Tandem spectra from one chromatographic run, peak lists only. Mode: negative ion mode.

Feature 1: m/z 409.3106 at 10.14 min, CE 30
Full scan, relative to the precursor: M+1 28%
Major, over 30% | 409.3114

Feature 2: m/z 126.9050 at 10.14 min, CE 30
Major, over 30% | 126.9046

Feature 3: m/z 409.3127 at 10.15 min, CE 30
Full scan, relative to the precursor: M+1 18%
Major, over 30% | 409.3127
Minor, up to 10% | 409.6469

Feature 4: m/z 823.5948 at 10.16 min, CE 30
Major, over 30% | 379.1262, 787.6211, 823.5885
Moderate, 10 to 30% | 353.3209

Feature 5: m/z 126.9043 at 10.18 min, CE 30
Major, over 30% | 126.9043

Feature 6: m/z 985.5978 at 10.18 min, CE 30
Major, over 30% | 277.2158, 657.3462

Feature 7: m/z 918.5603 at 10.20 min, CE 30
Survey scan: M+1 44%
Major, over 30% | 130.9433, 397.1379
Moderate, 10 to 30% | 100.9333

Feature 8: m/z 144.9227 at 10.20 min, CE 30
Major, over 30% | 100.9338

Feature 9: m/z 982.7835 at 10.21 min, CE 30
Major, over 30% | 277.2171, 278.2209, 379.1250, 397.1359, 398.1400, 658.3550
Moderate, 10 to 30% | 235.0832, 380.1277, 415.1455, 657.3498, 675.3591, 676.3645, 936.5794
Minor, up to 10% | 113.0246, 125.0254, 179.0535, 236.0825, 259.0836, 305.0892, 306.0921, 323.0992, 416.1501

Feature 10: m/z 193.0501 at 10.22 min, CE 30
Major, over 30% | 133.0293

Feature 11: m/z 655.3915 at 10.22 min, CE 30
Major, over 30% | 655.3912

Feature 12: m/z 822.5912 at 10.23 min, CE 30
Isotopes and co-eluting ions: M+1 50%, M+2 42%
Major, over 30% | 786.6149
Moderate, 10 to 30% | 382.3361, 822.5903

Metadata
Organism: Ipomoea batatas
Mass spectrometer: Shimadzu LCMS-9030
Material: leaves
Extract: 80% methanol
Method: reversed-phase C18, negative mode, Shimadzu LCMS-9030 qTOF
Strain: Atacama
This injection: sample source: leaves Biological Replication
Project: Metabolomic profiles of sweet potato (Ipomoea batatas) cultivars: Insights into biochemical differences
Repository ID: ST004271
